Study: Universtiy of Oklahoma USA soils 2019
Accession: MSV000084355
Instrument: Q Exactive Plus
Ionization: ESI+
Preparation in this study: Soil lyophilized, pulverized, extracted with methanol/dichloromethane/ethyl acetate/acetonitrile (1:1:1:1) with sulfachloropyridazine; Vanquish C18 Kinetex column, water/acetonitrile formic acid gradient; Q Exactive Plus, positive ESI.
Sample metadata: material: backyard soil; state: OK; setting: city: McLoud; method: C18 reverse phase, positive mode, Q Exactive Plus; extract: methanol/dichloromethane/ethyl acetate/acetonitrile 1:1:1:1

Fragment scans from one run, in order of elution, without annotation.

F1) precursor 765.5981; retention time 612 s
mz,intensity
635.393,2
438.285,3
354.752,2
326.159,11
313.311,2
308.149,100
306.134,3
290.139,10
280.154,3
262.143,11
254.878,2
244.133,11
234.147,9
217.124,3
216.139,9
189.127,7
188.144,4
174.128,4
161.060,3
145.101,2
133.064,2
107.085,2
85.077,2
71.086,2
58.066,2

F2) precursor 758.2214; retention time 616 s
mz,intensity
503.107,12
429.087,24
415.036,18
367.992,4
359.029,31
355.069,15
344.976,25
342.997,3
324.987,3
322.079,3
299.061,100
295.101,2
285.009,11
283.029,14
281.051,14
268.978,8
266.998,14
239.094,25
227.021,3
225.042,31
221.084,10
190.072,7
167.055,50
151.145,2
149.045,27
118.998,2
114.074,34
93.037,2
91.058,88
81.087,2
75.938,2
73.047,48

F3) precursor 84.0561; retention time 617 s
mz,intensity
84.056,76
69.058,1
67.055,4
67.030,4
57.054,100
56.050,56

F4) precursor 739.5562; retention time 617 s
mz,intensity
638.089,3
575.428,100
463.302,35
438.751,3
391.281,19
351.177,5
326.160,6
308.148,90
290.138,4
264.158,4
262.143,15
244.132,6
234.149,5
216.138,14
198.892,3
189.126,4
188.143,7
174.128,4
116.098,3
105.071,3
71.086,5

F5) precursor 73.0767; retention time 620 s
mz,intensity
73.077,100
70.887,1
70.883,2
56.050,62
56.022,1
55.055,1

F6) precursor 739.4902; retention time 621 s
mz,intensity
739.480,100
575.427,70
463.301,22
351.178,6
308.149,15
277.768,3
222.147,4
62.037,3

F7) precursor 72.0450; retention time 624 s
mz,intensity
72.045,75
70.066,8
57.058,45
56.050,9
55.055,100
55.019,22
54.035,5
53.039,2

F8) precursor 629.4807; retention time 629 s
mz,intensity
621.833,3
586.438,100
530.374,57
484.125,3
482.422,4
474.313,81
423.910,3
418.250,81
362.187,63
306.125,53
282.162,5
269.844,4
268.927,3
250.063,44
184.052,3
174.031,4
173.945,3
170.036,11
122.997,3
57.071,31
56.070,3

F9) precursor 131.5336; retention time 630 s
mz,intensity
105.045,4
100.054,2
86.097,100
72.081,4
69.071,2

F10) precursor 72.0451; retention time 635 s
mz,intensity
72.045,43
70.066,3
57.058,38
56.050,7
55.055,100
55.019,15
54.035,3
53.039,4

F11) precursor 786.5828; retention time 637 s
mz,intensity
786.583,100
674.455,17
562.332,28
544.324,10
488.258,4
450.208,22
432.197,12
170.984,2
128.996,2
124.071,3
107.957,2
107.049,4
83.869,2
73.038,3
58.022,2

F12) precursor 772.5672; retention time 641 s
mz,intensity
772.567,100
519.368,22
463.306,4
407.241,5
391.282,51
349.233,4
335.219,55
285.096,4
279.156,10
267.085,6
249.076,5
223.094,4
221.081,4
207.136,5
201.075,3
113.940,3
83.011,3

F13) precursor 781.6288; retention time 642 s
mz,intensity
525.053,2
484.289,2
410.216,3
392.206,24
354.154,4
336.183,4
336.143,100
318.132,12
308.149,3
290.138,24
274.145,2
272.127,9
262.143,7
246.149,36
244.133,42
218.154,25
218.118,2
217.122,8
216.138,12
204.138,7
201.127,2
191.143,3
175.075,3
174.128,2
169.049,11
161.060,21
150.091,3
135.080,11
133.065,11
112.087,2
107.049,3
95.086,4
95.049,3
71.086,3
59.050,2
57.071,8

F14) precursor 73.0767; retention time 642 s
mz,intensity
73.077,100
70.918,1
58.061,1
56.050,66

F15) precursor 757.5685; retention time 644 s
mz,intensity
757.567,100
694.041,3
624.193,3
543.370,3
515.380,29
507.827,3
466.988,3
463.142,3
432.233,21
431.252,45
404.240,3
403.257,6
376.247,19
358.235,14
354.396,3
320.110,6
319.128,7
306.205,4
292.118,3
246.110,5
234.992,3
57.071,3

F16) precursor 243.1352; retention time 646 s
mz,intensity
243.136,36
220.119,31
202.109,44
179.092,14
175.034,9
161.082,100
136.087,9
121.064,5
120.056,24
106.951,7
102.925,6
93.045,8

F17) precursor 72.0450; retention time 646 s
mz,intensity
72.045,48
70.066,5
57.058,40
56.050,9
55.055,100
55.019,20
54.035,4
53.039,5

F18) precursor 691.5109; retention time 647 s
mz,intensity
691.509,100
680.511,1
671.578,1
651.799,1
592.373,1
579.383,11
467.258,8
311.844,1
172.101,1
144.013,1
64.972,1

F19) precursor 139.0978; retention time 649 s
mz,intensity
139.098,100
122.097,4
122.079,9
122.071,42
121.076,13
112.087,20
111.093,5
98.097,4
98.080,4
98.072,19
98.061,4
98.048,22
97.076,34
97.064,4
96.081,10
96.056,6
95.060,8
94.066,10
85.051,5
83.061,4
82.065,4
81.045,11
80.050,4
77.090,3
72.081,12
71.061,6
71.002,6
70.998,3
70.066,14
69.046,12
68.050,4
57.054,12
57.045,16
57.022,4
56.050,25
55.055,7

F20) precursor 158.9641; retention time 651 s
mz,intensity
136.050,4
132.056,13
118.040,11
113.115,2
105.045,3
91.029,3
90.977,100
77.014,3
71.061,4
67.030,2
66.035,18
64.978,2
57.071,2
56.050,2
50.007,2

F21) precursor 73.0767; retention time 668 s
mz,intensity
73.077,100
71.315,2
56.050,71
56.022,1
55.747,1
51.645,1

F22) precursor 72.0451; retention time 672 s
mz,intensity
72.045,43
70.066,5
57.058,44
56.050,10
55.055,100
55.019,26
54.035,3
53.039,5

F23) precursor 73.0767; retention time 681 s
mz,intensity
73.077,100
58.061,2
56.050,77
55.860,1

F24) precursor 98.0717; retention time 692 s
mz,intensity
98.072,100
83.056,1
81.070,1
81.053,2
81.045,17
71.069,2
71.061,5
70.066,3
57.054,3
57.045,13
56.050,7
54.035,5

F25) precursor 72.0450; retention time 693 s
mz,intensity
72.045,37
70.066,6
57.058,37
56.050,7
55.055,100
55.019,25
53.039,4

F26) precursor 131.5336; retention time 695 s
mz,intensity
107.989,2
105.045,5
91.030,2
86.097,100
69.070,2
58.074,2
57.064,2

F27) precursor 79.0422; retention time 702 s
mz,intensity
79.042,16
66.035,4
52.019,100

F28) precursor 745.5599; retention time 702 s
mz,intensity
745.556,100
633.430,10
521.310,15
409.183,13
347.219,2
110.146,2

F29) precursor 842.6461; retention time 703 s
mz,intensity
842.644,100
730.517,7
618.397,24
600.386,5
587.107,1
506.269,17
488.263,10
394.147,5
376.135,7
356.991,1
281.103,2
240.017,2
207.102,2
73.945,1

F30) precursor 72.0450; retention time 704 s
mz,intensity
72.045,40
70.066,5
57.058,42
56.050,7
55.055,100
55.019,24
54.035,3
53.039,4
